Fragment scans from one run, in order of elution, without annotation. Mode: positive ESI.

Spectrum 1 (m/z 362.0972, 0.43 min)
85.0299 99
97.0279 163
127.0380 375
145.0484 343
155.0250 85
163.0595 151
177.0094 69
185.0424 356
189.0088 77
191.0375 142
200.0447 189
201.0061 104
203.0528 999
209.0534 88
219.0190 160
237.0297 71
261.0274 93
279.0361 194

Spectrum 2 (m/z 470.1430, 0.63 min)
138.0663 78
163.0615 23
181.0723 999
182.0751 79
219.0197 21
237.0300 55
255.0384 88
273.0506 223
274.0502 25
289.1261 21
399.0849 56
403.1046 97
405.1008 63
417.0942 444
418.0976 75
421.1155 45
423.1099 64
435.1033 50

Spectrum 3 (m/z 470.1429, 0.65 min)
138.0662 77
181.0720 999
182.0743 85
218.0556 24
219.0215 28
237.0298 58
255.0402 92
273.0505 237
274.0523 25
399.0833 69
403.1070 81
405.0999 75
417.0944 416
418.0960 72
421.1157 49
423.1089 82
435.1055 44
436.1083 25

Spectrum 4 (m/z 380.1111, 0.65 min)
135.0651 23
137.0821 25
138.0650 182
163.0617 24
181.0718 999
182.0752 88
201.1229 28
203.0541 906
204.0557 58
219.0199 45
221.0651 209
237.0298 124
255.0400 217
273.0505 584
274.0527 45
277.0420 22
291.0612 31
374.0873 27

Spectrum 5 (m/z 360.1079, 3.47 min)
70.0657 37
127.0424 49
135.0443 254
145.0285 137
163.0397 999
164.0421 161
166.0855 64

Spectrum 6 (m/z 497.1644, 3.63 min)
123.0413 25
139.0387 28
339.0723 24
357.0900 23
362.0325 22
365.1197 26
437.2469 20
495.2437 110
497.1640 999

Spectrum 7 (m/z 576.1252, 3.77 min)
123.0434 398
127.0383 129
139.0396 133
151.0389 60
163.0391 145
165.0555 65
245.0412 77
247.0595 150
257.0461 69
259.0635 64
271.0626 133
275.0563 133
287.0551 999
288.0609 135
289.0713 68
291.0877 56
299.0537 128
409.0923 196

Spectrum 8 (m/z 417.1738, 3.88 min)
185.0437 36
287.0732 42
347.0934 32
355.1729 122
357.1521 74
399.1583 47
417.1729 999

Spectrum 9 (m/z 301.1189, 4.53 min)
136.0271 77
167.0737 71
168.0814 140
178.0640 99
181.0818 45
182.0345 116
191.0305 44
195.0914 999
196.0789 94
196.0987 139
213.0991 44
241.0941 108
259.1090 232
260.1095 58
269.0914 98
287.1007 197
288.1068 50

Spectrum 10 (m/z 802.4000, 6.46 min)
140.0717 81
152.0716 249
170.0816 61
188.0903 88
220.0351 106
337.2734 828
338.2760 194
478.2940 62
538.2935 219
539.2968 81
556.3040 999
557.3063 314
558.3115 62
586.3144 167
587.3166 71
604.3237 139
766.3726 76
802.3995 70

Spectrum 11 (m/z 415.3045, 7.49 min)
121.0983 45
155.0094 101
372.3119 45
415.3041 999

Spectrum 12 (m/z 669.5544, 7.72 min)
184.0720 338
345.2335 52
346.2723 999
347.2713 211
622.0303 282

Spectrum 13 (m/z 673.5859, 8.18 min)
86.0948 11
184.0734 572
185.0751 21
348.2873 999
349.2900 246
350.2975 23

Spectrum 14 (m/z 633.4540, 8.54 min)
184.0688 26
633.4551 999

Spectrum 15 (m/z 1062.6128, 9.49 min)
152.0705 87
220.0366 185
250.0466 28
263.2365 31
268.0587 31
430.1093 33
448.1211 28
466.1318 101
467.1254 27
597.4879 999
598.4917 434
599.4944 88
816.5154 154
817.5184 90
864.5455 32
1026.5875 31
1044.6073 28
1062.6038 78

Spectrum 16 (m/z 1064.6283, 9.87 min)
152.0714 54
220.0364 158
250.0493 33
263.2370 25
430.1131 34
448.1205 38
466.1314 82
599.5035 999
600.5059 409
601.5112 99
603.5385 49
818.5340 183
819.5374 110
820.5440 30
848.5430 40
866.5510 26
1046.6201 27
1064.6254 67

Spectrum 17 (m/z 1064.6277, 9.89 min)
152.0709 46
220.0366 155
250.0472 40
263.2366 32
268.0580 25
430.1097 31
448.1206 31
466.1301 74
599.5031 999
600.5069 421
601.5090 76
603.5360 22
818.5338 140
819.5347 87
848.5463 28
866.5543 23
1046.6210 24
1064.6273 63

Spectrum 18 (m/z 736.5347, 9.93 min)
120.9686 8
164.0088 13
184.0758 17
306.2807 20
337.2824 9
339.3005 11
575.5054 27
576.5023 13
597.4926 18
601.5192 28
695.4706 8
696.4782 10
736.5325 999

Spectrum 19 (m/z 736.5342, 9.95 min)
164.0070 6
184.0735 9
575.5104 9
597.4874 6
599.5055 5
601.5178 20
619.4721 8
717.4395 5
736.5333 999

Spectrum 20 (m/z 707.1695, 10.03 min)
184.0712 112
223.0627 108
224.0637 38
225.0626 49
285.0120 52
287.0073 48
299.0610 87
300.0634 36
301.0576 70
355.0657 112
356.0698 135
357.0688 146
358.0670 45
359.0287 70
361.0234 49
373.1022 52
431.0828 67
707.1686 999

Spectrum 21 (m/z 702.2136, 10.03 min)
167.0551 175
184.0737 159
223.0621 435
225.0417 164
281.0539 102
285.0110 291
297.0800 107
299.0618 455
300.0639 195
355.0700 999
356.0702 302
357.0677 203
359.0274 400
360.0301 107
371.1003 260
373.0818 113
429.0876 170
430.0928 111

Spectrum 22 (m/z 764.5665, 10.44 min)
184.0731 29
365.1019 11
520.5815 23
584.5037 9
764.5651 999

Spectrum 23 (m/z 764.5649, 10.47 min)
184.0739 25
365.1111 12
520.5826 35
623.5095 13
764.5652 999

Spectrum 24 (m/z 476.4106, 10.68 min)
151.0750 157
165.0540 120
165.0928 135
167.0698 999
168.0729 96
177.0887 92
179.0695 118
193.0875 160
203.1060 86
207.0996 184
217.1199 84
221.1155 84
235.1307 79
431.3534 551
432.3562 217
433.3670 90
473.3431 82
474.3528 101

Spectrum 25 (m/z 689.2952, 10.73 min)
127.1121 43
155.1416 22
190.9008 33
195.0890 49
327.2532 81
349.2379 43
350.2374 23
355.2852 177
356.2916 29
377.2671 108
378.2668 27
521.3832 999
522.3875 341
523.3885 56
547.4593 19
686.4399 22
687.5253 19

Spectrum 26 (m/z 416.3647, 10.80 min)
80.9486 32
150.0378 39
150.0685 145
151.0754 999
152.0795 131
164.0805 44
191.1054 180
205.1224 34
416.3623 220

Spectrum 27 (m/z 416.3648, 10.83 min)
80.9485 11
122.0730 40
123.0804 26
135.0820 12
137.0583 11
150.0676 173
151.0748 999
152.0801 179
153.0833 14
163.0808 16
164.0806 16
165.0920 15
177.0936 49
191.1066 199
192.1110 31
205.1216 16
416.3669 233

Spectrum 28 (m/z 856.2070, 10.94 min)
223.0655 74
225.0624 93
283.0192 335
299.0609 214
300.0601 77
301.0601 149
355.0707 209
356.0689 289
357.0704 344
358.0656 100
359.0725 81
360.0313 105
361.0315 89
372.1039 77
373.0971 91
431.0867 72
685.5376 83
856.2075 999

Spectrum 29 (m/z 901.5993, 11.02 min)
87.0466 50
99.0796 32
326.0633 42
533.3239 42
591.3658 28
592.3770 37
601.5212 52
649.4211 31
650.4223 30
707.4426 39
708.4606 28
879.0984 42
901.5970 999

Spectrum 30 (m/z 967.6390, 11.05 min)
339.2928 46
685.3868 100
967.6332 999

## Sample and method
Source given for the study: food metagenome
MS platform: maXis
Extract: ethanol-water (19:1)
Method: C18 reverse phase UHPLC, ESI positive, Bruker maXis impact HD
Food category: food_source_complex
Material: MMs_Peanut_Chocolate_Candies
Setting: solid material, frozen
Dataset: GFOP - Food - Beverage - Data set 1
